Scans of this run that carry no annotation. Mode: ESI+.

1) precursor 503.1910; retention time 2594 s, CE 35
Big peaks, > 30 % at m/z 312.1276, 323.0555, 324.1958.
Mid-size peaks, 10–30 % at m/z 292.0996, 311.1423, 342.1115.
Small peaks, ≤ 10 % at m/z 160.9951, 175.0466, 341.1295, 486.1933.

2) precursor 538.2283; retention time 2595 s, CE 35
Big peaks, > 30 % at m/z 340.9783, 502.3667, 503.0267.
Mid-size peaks, 10–30 % at m/z 311.0952, 323.1530, 358.9418.
Small peaks, ≤ 10 % at m/z 193.1242, 329.1992, 358.2368, 520.0344.

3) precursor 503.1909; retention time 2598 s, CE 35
Big peaks, > 30 % at m/z 311.1320, 323.0746.
Mid-size peaks, 10–30 % at m/z 341.1193.
Small peaks, ≤ 10 % at m/z 160.9709, 175.0728, 179.0744, 187.0809, 217.0740, 291.2023, 485.1141.

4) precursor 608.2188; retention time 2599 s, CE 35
Big peaks, > 30 % at m/z 204.9734, 247.1156, 289.1678, 392.9748, 410.9138, 428.7457.
Mid-size peaks, 10–30 % at m/z 181.1053, 271.1400, 375.1305, 591.2203.

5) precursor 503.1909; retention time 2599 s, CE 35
Big peaks, > 30 % at m/z 312.2526, 323.1387, 324.1382.
Mid-size peaks, 10–30 % at m/z 311.2063, 341.0721, 342.1292.
Small peaks, ≤ 10 % at m/z 160.9654, 175.0272, 292.1324, 486.1017.

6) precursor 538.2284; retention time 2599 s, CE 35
Big peaks, > 30 % at m/z 502.9207.
Mid-size peaks, 10–30 % at m/z 311.1946, 323.1932, 341.1768, 359.0025, 502.1547.
Small peaks, ≤ 10 % at m/z 279.1696, 329.1026, 340.4095, 358.1994.

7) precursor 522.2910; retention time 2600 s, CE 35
Big peaks, > 30 % at m/z 469.1365.
Mid-size peaks, 10–30 % at m/z 468.3489.
Small peaks, ≤ 10 % at m/z 175.0541, 295.1445, 427.2018, 466.7790, 478.1876, 486.3414, 487.1361, 504.2626.

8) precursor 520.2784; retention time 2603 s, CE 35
Big peaks, > 30 % at m/z 466.9509.
Small peaks, ≤ 10 % at m/z 248.9062, 337.0557, 425.1205, 439.0958.

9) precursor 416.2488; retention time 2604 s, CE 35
Big peaks, > 30 % at m/z 399.0696.
Mid-size peaks, 10–30 % at m/z 353.0876.
Small peaks, ≤ 10 % at m/z 147.0468, 191.0284, 234.9893, 279.0846, 323.1462.

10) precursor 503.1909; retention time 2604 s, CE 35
Big peaks, > 30 % at m/z 312.2188, 323.1355, 324.1250.
Mid-size peaks, 10–30 % at m/z 292.2099, 311.1301, 342.1705.
Small peaks, ≤ 10 % at m/z 161.0229, 174.9931, 341.1292, 485.9622.

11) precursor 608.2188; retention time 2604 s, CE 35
Big peaks, > 30 % at m/z 205.0241, 247.0422, 289.1439, 392.9373, 428.7164.
Mid-size peaks, 10–30 % at m/z 181.0638, 230.9671, 271.0443, 375.0013, 410.9907.

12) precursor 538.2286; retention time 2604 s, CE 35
Big peaks, > 30 % at m/z 502.9304.
Mid-size peaks, 10–30 % at m/z 311.1652, 323.1307, 341.1917, 358.9583, 502.0889.
Small peaks, ≤ 10 % at m/z 329.0043.

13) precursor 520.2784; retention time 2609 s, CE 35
Big peaks, > 30 % at m/z 466.9210.
Small peaks, ≤ 10 % at m/z 249.0244, 337.0765, 424.9391, 439.0016, 484.7338.

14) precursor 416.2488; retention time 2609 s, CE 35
Big peaks, > 30 % at m/z 399.1846.
Mid-size peaks, 10–30 % at m/z 353.0766.
Small peaks, ≤ 10 % at m/z 146.9731, 190.9309, 235.0505, 279.1013, 323.1656.

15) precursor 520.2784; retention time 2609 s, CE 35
Big peaks, > 30 % at m/z 467.9975.
Mid-size peaks, 10–30 % at m/z 467.2990.
Small peaks, ≤ 10 % at m/z 426.0687, 440.0302, 485.2352, 485.9073.

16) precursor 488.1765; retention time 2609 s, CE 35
Big peaks, > 30 % at m/z 288.9474, 306.8110.
Mid-size peaks, 10–30 % at m/z 162.9537, 469.9298.
Small peaks, ≤ 10 % at m/z 144.9221, 270.8804, 288.1725, 453.0308, 460.3951, 478.9675.

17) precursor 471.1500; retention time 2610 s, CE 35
Big peaks, > 30 % at m/z 427.2290, 453.2400.
Mid-size peaks, 10–30 % at m/z 289.2033.
Small peaks, ≤ 10 % at m/z 205.1257, 301.3188, 307.1923, 319.3476, 353.7282, 385.0239, 415.0720.

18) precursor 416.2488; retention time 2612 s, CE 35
Big peaks, > 30 % at m/z 399.1402.
Mid-size peaks, 10–30 % at m/z 353.0145.
Small peaks, ≤ 10 % at m/z 146.9784, 190.8887, 234.9003, 279.0534, 323.0800, 352.3535.

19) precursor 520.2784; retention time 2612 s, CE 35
Big peaks, > 30 % at m/z 466.9999.
Mid-size peaks, 10–30 % at m/z 466.3963.
Small peaks, ≤ 10 % at m/z 191.0418, 249.0150, 293.0357, 425.0401, 439.0792, 484.2375, 484.9363.

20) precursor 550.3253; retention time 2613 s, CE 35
Big peaks, > 30 % at m/z 497.0568.
Small peaks, ≤ 10 % at m/z 191.0573, 235.0295, 278.9536, 322.9849, 454.9692.

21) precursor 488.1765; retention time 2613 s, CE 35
Big peaks, > 30 % at m/z 289.0137, 307.1342, 470.6584.
Mid-size peaks, 10–30 % at m/z 162.8974.
Small peaks, ≤ 10 % at m/z 144.9566, 270.7863, 288.1974, 452.7766, 469.4446.

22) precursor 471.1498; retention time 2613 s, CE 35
Big peaks, > 30 % at m/z 427.2534.
Mid-size peaks, 10–30 % at m/z 289.0334, 453.3081.
Small peaks, ≤ 10 % at m/z 192.9437, 205.1589, 235.2516, 295.1439, 303.1859, 425.1802, 439.1407.

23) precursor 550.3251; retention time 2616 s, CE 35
Big peaks, > 30 % at m/z 497.0654.
Small peaks, ≤ 10 % at m/z 191.0240, 235.0437, 278.9243, 323.0662, 455.1472.

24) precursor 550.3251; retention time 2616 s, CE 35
Big peaks, > 30 % at m/z 497.0443.
Small peaks, ≤ 10 % at m/z 190.9346, 234.9955, 278.9477, 323.0355, 454.9915, 498.0413.

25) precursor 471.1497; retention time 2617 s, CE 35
Big peaks, > 30 % at m/z 289.1879, 427.3682, 453.2704.
Mid-size peaks, 10–30 % at m/z 205.0310, 308.9646, 385.1494.
Small peaks, ≤ 10 % at m/z 271.0898, 306.9803, 313.3864, 440.1296.

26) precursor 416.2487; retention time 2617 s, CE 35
Big peaks, > 30 % at m/z 399.1268, 400.1404.
Small peaks, ≤ 10 % at m/z 146.9580, 190.8718, 235.0685, 236.1139, 279.0005, 279.9800, 353.2561, 354.1218.

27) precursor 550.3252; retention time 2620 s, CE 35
Big peaks, > 30 % at m/z 497.0448.
Small peaks, ≤ 10 % at m/z 190.9160, 234.9447, 278.9052, 322.9240, 455.1226, 496.4383.

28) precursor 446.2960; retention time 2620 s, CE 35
Big peaks, > 30 % at m/z 429.1763.
Small peaks, ≤ 10 % at m/z 146.9935.

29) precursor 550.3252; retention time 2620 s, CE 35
Big peaks, > 30 % at m/z 497.0948.
Small peaks, ≤ 10 % at m/z 191.0585, 234.9132, 279.0337, 322.9434, 454.9697, 498.0818.

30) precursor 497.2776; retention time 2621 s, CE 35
Big peaks, > 30 % at m/z 147.0330, 191.0973, 235.0466, 455.1847, 479.3150.
Mid-size peaks, 10–30 % at m/z 189.0858, 278.9221, 323.0336, 453.2514.
Small peaks, ≤ 10 % at m/z 436.7010.

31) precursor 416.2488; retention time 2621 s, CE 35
Big peaks, > 30 % at m/z 399.2182, 400.2226.
Mid-size peaks, 10–30 % at m/z 353.9278.
Small peaks, ≤ 10 % at m/z 147.0033, 190.9268, 235.0955, 236.0945, 280.1132, 324.1813, 352.9125.

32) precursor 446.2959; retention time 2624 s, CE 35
Big peaks, > 30 % at m/z 429.1247.
Small peaks, ≤ 10 % at m/z 146.9856.

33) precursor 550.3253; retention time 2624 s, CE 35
Big peaks, > 30 % at m/z 497.0462.
Small peaks, ≤ 10 % at m/z 191.0879, 234.9705, 279.0613, 323.0362, 455.0283, 498.1553.

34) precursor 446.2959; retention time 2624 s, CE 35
Big peaks, > 30 % at m/z 430.2124.
Mid-size peaks, 10–30 % at m/z 429.3243.

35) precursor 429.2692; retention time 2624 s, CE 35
Big peaks, > 30 % at m/z 133.0748, 147.0724, 177.0882, 221.1449, 341.2216, 385.1191.
Mid-size peaks, 10–30 % at m/z 265.1047, 297.1382, 309.1529, 410.8384.

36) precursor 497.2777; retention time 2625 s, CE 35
Big peaks, > 30 % at m/z 146.9661, 453.2221, 479.2549.
Mid-size peaks, 10–30 % at m/z 190.9503, 234.9110, 335.1413, 455.1004, 461.2065.
Small peaks, ≤ 10 % at m/z 317.1613, 437.1970.

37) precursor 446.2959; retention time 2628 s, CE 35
Big peaks, > 30 % at m/z 429.1803.
Small peaks, ≤ 10 % at m/z 147.0168.

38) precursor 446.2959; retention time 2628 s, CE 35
Big peaks, > 30 % at m/z 429.4398, 430.2027.

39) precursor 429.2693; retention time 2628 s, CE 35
Big peaks, > 30 % at m/z 133.0253, 147.0447, 177.0004, 221.0119, 265.0318, 341.2188, 385.1580.
Mid-size peaks, 10–30 % at m/z 309.1328, 322.8458, 411.1612.

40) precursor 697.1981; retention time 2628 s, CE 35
Big peaks, > 30 % at m/z 271.1725, 433.0908, 565.0258.
Mid-size peaks, 10–30 % at m/z 403.1104.
Small peaks, ≤ 10 % at m/z 313.0922, 367.1154.

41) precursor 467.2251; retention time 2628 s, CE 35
Big peaks, > 30 % at m/z 287.1603, 305.1170, 449.2183.
Mid-size peaks, 10–30 % at m/z 313.3171, 343.2077, 365.1916, 393.3537, 423.3165, 431.4212, 458.3135.

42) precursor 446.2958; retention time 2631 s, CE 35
Big peaks, > 30 % at m/z 430.1840.

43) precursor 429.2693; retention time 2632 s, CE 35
Big peaks, > 30 % at m/z 133.0706, 147.0500, 177.0855, 341.1859, 385.2112.
Mid-size peaks, 10–30 % at m/z 190.9765, 221.0712, 253.1172, 265.0947, 308.9972.

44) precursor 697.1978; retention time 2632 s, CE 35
Big peaks, > 30 % at m/z 271.0546, 433.0800, 565.0385.
Mid-size peaks, 10–30 % at m/z 403.1006.
Small peaks, ≤ 10 % at m/z 313.1883.

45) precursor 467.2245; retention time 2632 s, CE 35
Big peaks, > 30 % at m/z 275.2367, 290.3160, 385.9212, 396.4688, 423.3480, 440.1827, 449.3888.
Mid-size peaks, 10–30 % at m/z 305.1860, 405.2615, 413.1773.

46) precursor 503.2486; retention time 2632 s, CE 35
Big peaks, > 30 % at m/z 311.0860, 323.2268, 341.1223, 485.2901.
Mid-size peaks, 10–30 % at m/z 191.1410, 370.9252, 441.2289, 459.2073, 467.3173, 484.6611.

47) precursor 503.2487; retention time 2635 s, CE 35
Big peaks, > 30 % at m/z 311.0154, 323.1769, 485.3779.
Mid-size peaks, 10–30 % at m/z 175.0609, 191.1233, 341.0473, 371.1089, 441.4022, 457.2157, 484.7317.

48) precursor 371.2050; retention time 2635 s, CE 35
Big peaks, > 30 % at m/z 209.1101.
Mid-size peaks, 10–30 % at m/z 191.0132.
Small peaks, ≤ 10 % at m/z 133.0580, 151.0717, 298.2385, 325.1784, 327.1760, 339.1005, 342.6897, 352.9037.

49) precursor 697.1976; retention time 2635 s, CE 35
Big peaks, > 30 % at m/z 271.0414, 433.0446, 565.0233.
Mid-size peaks, 10–30 % at m/z 403.1367.
Small peaks, ≤ 10 % at m/z 313.0875, 367.2236, 678.4506, 679.3300.

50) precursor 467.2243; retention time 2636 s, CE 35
Big peaks, > 30 % at m/z 305.3069, 449.1889.
Mid-size peaks, 10–30 % at m/z 286.8068, 301.1572, 313.2066, 317.0134, 421.1881, 423.3131, 457.9101.
Small peaks, ≤ 10 % at m/z 431.2361.

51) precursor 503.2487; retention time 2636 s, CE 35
Big peaks, > 30 % at m/z 324.3135, 325.0947, 423.2632, 459.2676, 486.1432, 487.1058, 495.2530.
Mid-size peaks, 10–30 % at m/z 271.1229, 312.1923, 438.7611.

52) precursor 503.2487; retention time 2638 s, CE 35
Big peaks, > 30 % at m/z 311.2780, 323.0824, 341.0018, 485.1498.
Mid-size peaks, 10–30 % at m/z 173.1509, 191.0126, 370.9019, 427.9435, 459.2922, 494.2253.

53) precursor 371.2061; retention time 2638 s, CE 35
Big peaks, > 30 % at m/z 209.0637.
Mid-size peaks, 10–30 % at m/z 133.0685, 191.0007.
Small peaks, ≤ 10 % at m/z 151.0437, 163.0166, 311.1935, 327.0197, 339.1729, 340.8690, 353.1095.

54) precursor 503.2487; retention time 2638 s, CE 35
Big peaks, > 30 % at m/z 312.1591, 324.2160, 325.2180, 422.8987, 485.7256, 486.3342.
Mid-size peaks, 10–30 % at m/z 322.9402, 342.0081, 371.3633, 487.0910.

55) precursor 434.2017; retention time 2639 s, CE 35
Big peaks, > 30 % at m/z 416.0299.
Mid-size peaks, 10–30 % at m/z 368.2232, 398.0648, 417.0374.
Small peaks, ≤ 10 % at m/z 257.1152, 266.1236, 303.2618, 361.3892, 389.0295, 420.1616.

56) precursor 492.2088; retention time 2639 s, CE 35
Big peaks, > 30 % at m/z 277.1223, 331.3158.
Mid-size peaks, 10–30 % at m/z 181.1661, 307.1287, 313.0725, 316.0638, 474.4611.
Small peaks, ≤ 10 % at m/z 258.8510, 266.7417, 294.7834.

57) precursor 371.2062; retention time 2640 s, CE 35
Big peaks, > 30 % at m/z 133.0349, 191.0822, 208.9528.
Mid-size peaks, 10–30 % at m/z 353.2603.
Small peaks, ≤ 10 % at m/z 136.9940, 150.8559, 246.8321, 329.7260, 339.2048, 352.3942.

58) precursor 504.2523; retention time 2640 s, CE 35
Big peaks, > 30 % at m/z 324.1525, 325.2368, 486.1807.
Mid-size peaks, 10–30 % at m/z 487.3212.
Small peaks, ≤ 10 % at m/z 296.1404, 339.0126, 423.2229, 430.2839, 440.2302, 468.2784.

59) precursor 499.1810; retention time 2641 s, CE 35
Big peaks, > 30 % at m/z 463.2104, 481.1579.
Small peaks, ≤ 10 % at m/z 335.3239, 337.2141, 439.8220, 441.3840, 455.2783.

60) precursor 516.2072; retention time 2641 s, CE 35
Big peaks, > 30 % at m/z 498.6967.
Mid-size peaks, 10–30 % at m/z 299.1110, 316.8244, 335.1209, 386.1240, 481.2267.
Small peaks, ≤ 10 % at m/z 309.1551, 368.1504, 480.5251, 497.6882.

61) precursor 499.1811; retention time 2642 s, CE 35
Big peaks, > 30 % at m/z 463.2409, 481.1735.
Mid-size peaks, 10–30 % at m/z 455.3131.
Small peaks, ≤ 10 % at m/z 335.0840, 337.0679, 452.4845, 453.8506, 467.5401, 482.2592.

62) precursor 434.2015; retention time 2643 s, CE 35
Big peaks, > 30 % at m/z 416.2305.
Mid-size peaks, 10–30 % at m/z 313.1919, 338.0507, 368.2427, 374.2637, 398.3539, 419.1210.
Small peaks, ≤ 10 % at m/z 290.0943, 373.2009, 379.3985.

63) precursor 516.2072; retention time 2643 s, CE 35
Big peaks, > 30 % at m/z 498.7672.
Mid-size peaks, 10–30 % at m/z 298.9633, 335.0627, 480.9557, 497.9921.
Small peaks, ≤ 10 % at m/z 172.9099, 309.2460, 317.0659, 368.1462, 386.0197.

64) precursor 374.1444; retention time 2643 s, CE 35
Big peaks, > 30 % at m/z 320.8427, 339.0773.
Mid-size peaks, 10–30 % at m/z 127.0258, 194.7774, 199.0380, 217.0187, 230.9596, 234.9631, 303.0654.
Small peaks, ≤ 10 % at m/z 249.0315.

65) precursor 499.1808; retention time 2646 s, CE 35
Big peaks, > 30 % at m/z 463.3221, 481.1804.
Mid-size peaks, 10–30 % at m/z 455.1299.
Small peaks, ≤ 10 % at m/z 281.0664, 299.2982, 316.7766, 331.0484, 437.4059, 441.3636, 482.2747.

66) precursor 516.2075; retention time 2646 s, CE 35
Big peaks, > 30 % at m/z 498.7513.
Mid-size peaks, 10–30 % at m/z 299.0748, 334.9094, 481.0389.
Small peaks, ≤ 10 % at m/z 281.1027, 309.0846, 317.0716, 497.4643.

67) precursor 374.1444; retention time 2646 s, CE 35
Big peaks, > 30 % at m/z 321.0303, 338.8286.
Mid-size peaks, 10–30 % at m/z 126.9706, 199.0891, 217.0227, 230.9748, 248.2291, 249.0280, 303.0499.
Small peaks, ≤ 10 % at m/z 234.8537.

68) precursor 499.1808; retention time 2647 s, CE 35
Big peaks, > 30 % at m/z 482.1693.
Mid-size peaks, 10–30 % at m/z 456.2794, 464.3278, 483.3061.
Small peaks, ≤ 10 % at m/z 334.3146, 335.8693, 367.9447, 391.4697, 437.0046, 455.0486.

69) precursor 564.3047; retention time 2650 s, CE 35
Big peaks, > 30 % at m/z 510.9731.
Mid-size peaks, 10–30 % at m/z 510.3140.
Small peaks, ≤ 10 % at m/z 234.9556, 248.9206, 278.9656, 293.0894, 336.9464, 469.0359, 483.2182, 528.8803.

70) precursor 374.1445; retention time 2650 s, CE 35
Big peaks, > 30 % at m/z 320.9815, 338.9310.
Mid-size peaks, 10–30 % at m/z 126.8807, 217.0907, 230.8313, 248.2560, 248.9851, 303.0569, 320.3575, 338.2487.

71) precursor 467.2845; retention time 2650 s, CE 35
Big peaks, > 30 % at m/z 305.1072.
Mid-size peaks, 10–30 % at m/z 269.1552, 287.0410, 449.2257.
Small peaks, ≤ 10 % at m/z 251.2517, 313.1382, 423.0342.

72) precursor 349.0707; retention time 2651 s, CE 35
Big peaks, > 30 % at m/z 245.0527.
Mid-size peaks, 10–30 % at m/z 244.3676.

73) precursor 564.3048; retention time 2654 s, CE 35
Big peaks, > 30 % at m/z 510.9927.
Small peaks, ≤ 10 % at m/z 191.0097, 234.9570, 249.0510, 278.9537, 293.0695, 336.9988, 468.8856, 483.1418, 546.2422.

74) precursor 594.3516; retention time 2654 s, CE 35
Big peaks, > 30 % at m/z 541.0900.
Small peaks, ≤ 10 % at m/z 191.0487, 234.9829, 279.0214, 322.9799, 367.0732, 499.0031.

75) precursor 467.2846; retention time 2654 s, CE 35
Big peaks, > 30 % at m/z 305.1131.
Mid-size peaks, 10–30 % at m/z 269.2251, 287.1910.
Small peaks, ≤ 10 % at m/z 251.1978, 449.2246.

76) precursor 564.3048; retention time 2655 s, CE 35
Big peaks, > 30 % at m/z 511.0338, 511.9875.
Mid-size peaks, 10–30 % at m/z 510.3943.
Small peaks, ≤ 10 % at m/z 234.9879, 248.9425, 278.9815, 337.0190, 469.0717, 483.0429, 528.7818.

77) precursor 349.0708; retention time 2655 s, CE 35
Big peaks, > 30 % at m/z 244.9872.

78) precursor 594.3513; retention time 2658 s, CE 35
Big peaks, > 30 % at m/z 541.0308.
Small peaks, ≤ 10 % at m/z 190.9700, 234.9596, 278.9365, 322.9812, 367.0572, 499.0070.

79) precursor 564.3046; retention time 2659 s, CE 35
Big peaks, > 30 % at m/z 510.9167.
Small peaks, ≤ 10 % at m/z 191.0235, 235.0515, 249.0273, 279.0157, 293.0927, 379.1131, 469.0186, 483.0242, 528.7570.

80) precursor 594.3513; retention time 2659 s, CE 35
Big peaks, > 30 % at m/z 541.5430, 542.2423.
Small peaks, ≤ 10 % at m/z 190.9957, 192.0188, 234.9558, 236.0643, 278.8888, 280.0193, 324.0851, 500.1608.

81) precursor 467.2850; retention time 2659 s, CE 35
Big peaks, > 30 % at m/z 305.1635.
Mid-size peaks, 10–30 % at m/z 269.1973, 287.1794, 449.1503.
Small peaks, ≤ 10 % at m/z 313.1282, 345.3046, 431.1997, 439.2503.

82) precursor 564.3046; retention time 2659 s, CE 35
Big peaks, > 30 % at m/z 511.0294.
Mid-size peaks, 10–30 % at m/z 510.3822, 512.0137.
Small peaks, ≤ 10 % at m/z 234.9402, 279.0740, 337.0668, 378.9090, 528.0630, 528.8492, 546.2222.

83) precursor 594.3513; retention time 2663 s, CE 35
Big peaks, > 30 % at m/z 541.0274.
Small peaks, ≤ 10 % at m/z 190.9827, 234.9672, 279.0554, 323.0768, 367.0879, 499.1255.

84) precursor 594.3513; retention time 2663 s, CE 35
Big peaks, > 30 % at m/z 541.9935.
Small peaks, ≤ 10 % at m/z 190.9887, 191.9983, 234.9852, 236.0407, 278.7933, 279.9431, 322.9829, 499.3254, 500.1746.

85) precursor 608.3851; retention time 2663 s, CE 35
Big peaks, > 30 % at m/z 591.1489.
Mid-size peaks, 10–30 % at m/z 517.1526.
Small peaks, ≤ 10 % at m/z 590.5278.

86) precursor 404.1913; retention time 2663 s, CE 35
Big peaks, > 30 % at m/z 315.0900, 316.0146, 317.0400, 318.0197, 319.1435, 335.0927, 358.1697, 361.0016, 386.3749.
Mid-size peaks, 10–30 % at m/z 303.1216.

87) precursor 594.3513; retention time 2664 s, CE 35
Big peaks, > 30 % at m/z 543.1249.
Mid-size peaks, 10–30 % at m/z 542.4909.
Small peaks, ≤ 10 % at m/z 190.9493, 193.0609, 237.0413, 281.0061, 325.1321, 369.1635, 500.9453, 541.1851.

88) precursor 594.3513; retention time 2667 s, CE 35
Big peaks, > 30 % at m/z 542.1204.
Mid-size peaks, 10–30 % at m/z 541.2469.
Small peaks, ≤ 10 % at m/z 190.8821, 235.0579, 236.0368, 279.0206, 279.9091, 368.0760, 499.2758, 500.0376.

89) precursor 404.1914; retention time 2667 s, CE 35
Big peaks, > 30 % at m/z 316.0658, 317.1157, 360.2005, 377.3376, 385.7990, 386.4684, 389.6778.
Mid-size peaks, 10–30 % at m/z 319.2121, 334.9061, 376.0843.

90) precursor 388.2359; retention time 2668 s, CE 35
Big peaks, > 30 % at m/z 352.9366.
Mid-size peaks, 10–30 % at m/z 341.3429, 371.3641.
Small peaks, ≤ 10 % at m/z 204.2229, 281.9526, 361.9772, 370.3695, 373.0449, 373.9519.

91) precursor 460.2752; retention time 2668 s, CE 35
Big peaks, > 30 % at m/z 443.1180.
Mid-size peaks, 10–30 % at m/z 396.8995.
Small peaks, ≤ 10 % at m/z 146.9993, 190.8890, 235.0433, 279.0679, 323.0709, 341.2236, 366.9728.

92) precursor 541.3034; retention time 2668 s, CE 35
Big peaks, > 30 % at m/z 191.0266, 235.0066, 481.3188, 523.1837.
Mid-size peaks, 10–30 % at m/z 279.0010, 323.0096, 366.9772, 497.2473, 499.2528.
Small peaks, ≤ 10 % at m/z 189.1336.

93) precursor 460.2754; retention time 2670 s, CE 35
Big peaks, > 30 % at m/z 443.0842.
Mid-size peaks, 10–30 % at m/z 397.0180.
Small peaks, ≤ 10 % at m/z 146.9579, 190.9579, 235.0579, 279.1135, 323.1066, 341.1475, 367.0167, 396.3494.

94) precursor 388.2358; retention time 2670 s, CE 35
Big peaks, > 30 % at m/z 352.9972.
Small peaks, ≤ 10 % at m/z 370.4266.

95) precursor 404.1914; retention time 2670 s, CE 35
Big peaks, > 30 % at m/z 386.3355.
Mid-size peaks, 10–30 % at m/z 219.1226, 271.2419, 315.0438, 317.3826, 327.2894, 358.2078, 359.9965, 385.2914, 388.9999.

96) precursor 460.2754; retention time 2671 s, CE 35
Big peaks, > 30 % at m/z 443.5426, 444.1549.
Mid-size peaks, 10–30 % at m/z 398.1287.
Small peaks, ≤ 10 % at m/z 147.0061, 190.8462, 234.9561, 235.9915, 280.1023, 323.9814, 397.3694.

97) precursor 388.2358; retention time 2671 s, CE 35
Big peaks, > 30 % at m/z 371.2184.
Mid-size peaks, 10–30 % at m/z 285.0061, 353.3975, 354.1817, 357.2987, 358.9735, 360.3022, 374.2964.
Small peaks, ≤ 10 % at m/z 301.1549, 329.0156.

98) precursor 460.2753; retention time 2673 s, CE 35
Big peaks, > 30 % at m/z 443.1008.
Mid-size peaks, 10–30 % at m/z 397.1543.
Small peaks, ≤ 10 % at m/z 147.0660, 190.8767, 235.1082, 278.9731, 323.1546, 341.2149, 367.0903, 396.4403.

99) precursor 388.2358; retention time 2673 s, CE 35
Big peaks, > 30 % at m/z 352.9739.
Small peaks, ≤ 10 % at m/z 370.8492.

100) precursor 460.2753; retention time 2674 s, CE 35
Big peaks, > 30 % at m/z 443.2778, 444.1333.
Mid-size peaks, 10–30 % at m/z 397.9433.
Small peaks, ≤ 10 % at m/z 146.9550, 190.9735, 234.9465, 236.0727, 323.0101, 324.1446, 396.9180.

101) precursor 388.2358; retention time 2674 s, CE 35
Big peaks, > 30 % at m/z 371.2572.
Mid-size peaks, 10–30 % at m/z 227.2590, 231.0155, 284.9927, 345.3753, 353.4059, 354.1542, 357.0804, 361.0767, 375.4031.

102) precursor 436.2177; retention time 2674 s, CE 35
Big peaks, > 30 % at m/z 257.0624, 310.6919, 391.0757, 395.2973, 405.3114, 408.4293, 409.3626, 410.7338, 421.3006.
Mid-size peaks, 10–30 % at m/z 350.9680.

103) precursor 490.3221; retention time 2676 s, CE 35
Big peaks, > 30 % at m/z 473.1656.
Small peaks, ≤ 10 % at m/z 177.0101, 385.2439.

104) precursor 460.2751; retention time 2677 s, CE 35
Big peaks, > 30 % at m/z 444.1581.
Mid-size peaks, 10–30 % at m/z 397.9530, 443.3951.
Small peaks, ≤ 10 % at m/z 146.9994, 190.9672, 234.9859, 236.0199, 278.9620, 279.9680, 324.0869.

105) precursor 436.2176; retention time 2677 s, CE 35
Big peaks, > 30 % at m/z 257.1945, 372.6522, 377.0425, 383.3525, 393.4214, 408.0970, 409.3090, 417.1573.
Mid-size peaks, 10–30 % at m/z 288.9763, 404.1253.

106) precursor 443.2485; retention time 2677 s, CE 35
Big peaks, > 30 % at m/z 146.9888, 190.9720, 205.0341, 234.8770, 278.8667, 323.0762, 396.9236, 425.1779.
Mid-size peaks, 10–30 % at m/z 297.2234, 367.0731.

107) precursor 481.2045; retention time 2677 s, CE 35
Big peaks, > 30 % at m/z 423.2603.
Small peaks, ≤ 10 % at m/z 463.2230.

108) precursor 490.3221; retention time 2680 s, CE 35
Big peaks, > 30 % at m/z 473.1612.
Small peaks, ≤ 10 % at m/z 265.1218, 385.2136.

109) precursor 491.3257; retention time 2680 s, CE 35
Big peaks, > 30 % at m/z 474.1534.
Mid-size peaks, 10–30 % at m/z 473.3568.
Small peaks, ≤ 10 % at m/z 386.2536.

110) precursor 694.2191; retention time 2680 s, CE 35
Big peaks, > 30 % at m/z 247.1569, 339.0422, 442.9908, 461.1367, 478.8705.
Mid-size peaks, 10–30 % at m/z 273.0945, 289.1544, 357.1488, 393.0455, 425.0093.

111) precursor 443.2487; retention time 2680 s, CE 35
Big peaks, > 30 % at m/z 147.0133, 190.8288, 205.0596, 234.9617, 278.9673, 323.0673, 397.0629.
Mid-size peaks, 10–30 % at m/z 295.0956, 396.4511, 425.2758.

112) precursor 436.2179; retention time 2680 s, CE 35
Big peaks, > 30 % at m/z 408.0812.
Mid-size peaks, 10–30 % at m/z 135.1706, 275.2088, 284.9313, 321.2634, 340.9766, 378.4204, 379.2407, 383.0755, 393.7184.

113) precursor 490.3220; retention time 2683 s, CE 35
Big peaks, > 30 % at m/z 473.1331.
Small peaks, ≤ 10 % at m/z 177.0597.

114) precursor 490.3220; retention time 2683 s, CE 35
Big peaks, > 30 % at m/z 474.1504.
Mid-size peaks, 10–30 % at m/z 473.4855.

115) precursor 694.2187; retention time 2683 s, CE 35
Big peaks, > 30 % at m/z 443.1027, 461.0134, 478.9525.
Mid-size peaks, 10–30 % at m/z 230.9573, 247.1534, 273.0734, 289.0574, 339.1919, 357.0141, 393.1282.

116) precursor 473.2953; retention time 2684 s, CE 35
Big peaks, > 30 % at m/z 146.9935, 177.0396, 221.0534, 265.0466, 309.0628, 385.2011, 429.2545.
Mid-size peaks, 10–30 % at m/z 190.9019, 341.3071, 455.2303.

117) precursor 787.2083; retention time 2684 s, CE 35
Big peaks, > 30 % at m/z 287.0999, 339.0157, 449.0348.
Mid-size peaks, 10–30 % at m/z 317.1577, 329.1312, 595.3596, 625.0849.
Small peaks, ≤ 10 % at m/z 321.2270, 479.1534, 769.1850.

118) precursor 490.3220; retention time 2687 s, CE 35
Big peaks, > 30 % at m/z 474.2071.
Mid-size peaks, 10–30 % at m/z 473.5332.
Small peaks, ≤ 10 % at m/z 146.9956.

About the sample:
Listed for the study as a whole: Petroselinum crispum, blank sample
Mass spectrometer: LTQ-FT (Thermo Fisher Scientific)
Run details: tissue: shoot; organism: Petroselinum crispum; cultivar: Paramount
Title: LC-MS analysis of parsley
